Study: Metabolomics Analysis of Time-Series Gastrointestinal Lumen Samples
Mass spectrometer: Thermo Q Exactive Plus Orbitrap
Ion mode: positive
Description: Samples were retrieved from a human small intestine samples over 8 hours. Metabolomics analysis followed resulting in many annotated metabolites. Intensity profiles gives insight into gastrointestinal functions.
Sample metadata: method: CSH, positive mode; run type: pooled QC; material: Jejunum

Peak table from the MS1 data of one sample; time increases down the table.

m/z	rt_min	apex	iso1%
334.237	10.78	1.8e5	-
854.829	10.78	1.5e5	-
336.252	10.79	3.5e5	-
760.825	10.79	1.4e5	-
867.744	10.80	2.7e5	49
888.805	10.80	2.5e5	73
702.866	10.80	1.9e5	-
893.761	10.81	5.4e5	53
803.547	10.81	4.0e5	-
304.262	10.81	2.2e5	-
214.064	10.81	1.5e5	-
142.004	10.81	4.2e5	-
173.079	10.81	2.3e5	-
213.228	10.82	1.7e5	-
214.071	10.83	3.3e5	-
237.077	10.83	1.5e5	-
321.261	10.83	1.5e5	-
534.874	10.85	1.6e5	-
846.706	10.86	1.6e5	53
853.809	10.87	2.9e5	-
880.834	10.87	2.0e5	-
352.247	10.87	1.6e5	-
894.853	10.88	4.9e5	58
449.339	10.88	4.1e5	-
845.703	10.88	4.0e5	-
908.869	10.88	3.0e5	74
211.194	10.88	2.5e5	-
692.838	10.88	2.3e5	-
214.064	10.89	2.2e5	-
410.858	10.89	1.9e5	-
469.331	10.89	1.4e5	-
699.608	10.90	6.1e5	58
354.896	10.90	2.0e5	-
291.244	10.90	1.8e5	-
715.582	10.90	1.8e5	68
624.851	10.92	1.4e5	-
142.004	10.93	4.6e5	-
213.228	10.93	2.0e5	-
713.624	10.93	1.9e5	-
214.958	10.93	1.9e5	-
855.746	10.94	8.7e5	51
897.735	10.94	4.2e5	76
920.868	10.94	3.4e5	77
196.181	10.94	1.8e5	-
218.085	10.95	2.1e5	-
694.653	10.95	1.5e5	-
934.881	10.96	3.5e5	-
159.027	10.96	1.6e5	-
304.176	10.97	2.3e5	-
944.865	10.97	2.1e5	41
916.837	10.97	1.8e5	86
929.833	10.98	7.1e5	-
214.150	10.98	6.9e5	-
409.384	10.98	6.2e5	40
924.754	10.98	5.6e5	-
225.701	10.98	3.5e5	19
225.952	10.98	2.6e5	-
935.886	10.98	2.1e5	-
577.522	10.98	1.8e5	-
219.197	10.98	1.8e5	-
395.369	10.98	1.7e5	-
339.347	10.98	1.5e5	-
139.124	10.99	8.5e5	-
958.884	10.99	8.4e5	71
696.668	10.99	7.2e5	-
910.786	10.99	4.4e5	19
1319.239	10.99	4.0e5	-
142.004	10.99	3.9e5	-
214.110	10.99	3.1e5	-
603.537	10.99	3.1e5	20
975.765	10.99	2.6e5	65
225.708	10.99	2.2e5	-
156.139	10.99	1.4e5	-
478.376	10.99	1.4e5	-
1558.378	10.99	1.9e5	111
1533.363	10.99	1.4e5	-
350.255	11.00	1.5e5	-
923.751	11.01	9.2e5	-
214.034	11.01	8.5e5	-
697.671	11.01	4.4e5	-
1320.244	11.01	4.4e5	41
385.381	11.01	2.9e5	-
989.925	11.01	2.5e5	-
925.755	11.01	2.2e5	-
928.837	11.01	2.1e5	-
943.848	11.01	1.7e5	-
138.128	11.01	1.6e5	-
1294.226	11.01	1.4e5	-
1324.196	11.02	5.8e5	118
214.071	11.02	4.1e5	-
1298.179	11.02	2.3e5	94
236.169	11.02	1.6e5	-
738.715	11.02	1.6e5	-
397.381	11.03	3.0e5	-
209.202	11.03	2.0e5	-
410.858	11.03	1.8e5	-
198.178	11.05	3.0e5	-
689.566	11.05	2.0e5	51
213.227	11.06	1.7e5	-
214.958	11.06	1.6e5	-
318.242	11.06	4.5e5	-
258.151	11.06	1.5e5	-
804.550	11.07	1.9e5	-
666.839	11.07	1.9e5	-
602.862	11.07	1.6e5	-
304.262	11.07	1.6e5	-
173.079	11.08	1.9e5	-
214.117	11.08	1.8e5	-
159.027	11.08	1.5e5	-
430.245	11.09	3.2e5	-
217.106	11.09	3.0e5	-
334.237	11.09	1.9e5	-
196.183	11.09	1.6e5	-
469.331	11.09	1.5e5	-
803.547	11.09	3.7e5	-
352.248	11.09	1.4e5	-
196.160	11.10	1.6e5	-
422.328	11.11	1.7e5	-
466.887	11.12	1.5e5	-
1266.073	11.13	2.2e5	47
214.147	11.13	8.3e5	-
214.113	11.13	2.4e5	-
938.909	11.14	1.5e5	-
911.877	11.14	1.4e5	35
896.851	11.15	6.7e5	-
925.900	11.15	6.2e5	52
868.830	11.15	5.9e5	-
873.786	11.15	3.8e5	-
1265.070	11.15	2.5e5	-
864.805	11.15	2.0e5	-
910.862	11.15	2.0e5	-
214.065	11.15	1.9e5	-
366.375	11.15	1.5e5	-
952.925	11.15	1.5e5	-
424.898	11.16	1.6e5	-
890.820	11.17	4.8e5	72
895.777	11.17	4.7e5	69
865.809	11.17	1.5e5	-
198.197	11.18	1.6e5	-
142.004	11.19	4.2e5	-
342.870	11.19	1.5e5	-
854.830	11.19	1.4e5	-
153.139	11.20	3.3e5	-
198.181	11.20	3.2e5	-
334.237	11.20	2.0e5	-
196.181	11.21	1.7e5	-
214.032	11.22	8.2e5	-
196.167	11.22	4.3e5	-
252.047	11.22	2.3e5	-
556.863	11.25	2.9e5	-
211.194	11.25	2.5e5	-
600.848	11.25	1.6e5	-
378.300	11.25	1.4e5	-
139.124	11.26	8.9e5	-
214.151	11.26	6.7e5	-
880.836	11.26	5.3e5	55
922.884	11.26	5.2e5	77
873.735	11.26	4.6e5	51
936.900	11.26	4.6e5	60
173.079	11.27	1.6e5	-
608.879	11.28	6.9e5	-
214.120	11.28	1.4e5	-
214.958	11.29	1.6e5	-
196.160	11.29	1.6e5	-
213.229	11.30	2.0e5	-
717.597	11.31	2.0e5	-
1380.259	11.32	3.2e5	117
1092.906	11.32	1.6e5	-
397.384	11.32	1.0e6	38
701.624	11.32	8.2e5	51
676.867	11.32	3.3e5	-
198.182	11.32	3.2e5	-
1354.240	11.32	2.4e5	78
936.811	11.32	2.1e5	-
214.150	11.33	6.7e5	-
696.668	11.33	2.5e5	63
724.700	11.33	2.5e5	57
1025.833	11.33	1.5e5	-
718.855	11.33	1.4e5	-
883.777	11.35	5.8e5	-
988.932	11.35	5.8e5	80
935.808	11.35	3.1e5	-
974.916	11.35	8.2e5	59
878.822	11.35	6.2e5	62
932.867	11.35	5.9e5	62
930.853	11.35	3.1e5	-
931.853	11.35	3.0e5	-
962.915	11.35	2.4e5	54
214.068	11.35	2.1e5	-
948.900	11.35	2.1e5	78
139.124	11.36	7.6e5	-
884.780	11.37	3.0e5	-
925.766	11.38	4.1e5	62
196.181	11.39	1.7e5	-
198.197	11.40	1.4e5	-
258.151	11.41	2.0e5	-
478.845	11.41	1.9e5	-
252.047	11.41	1.9e5	-
399.396	11.41	1.6e5	-
214.034	11.42	7.6e5	-
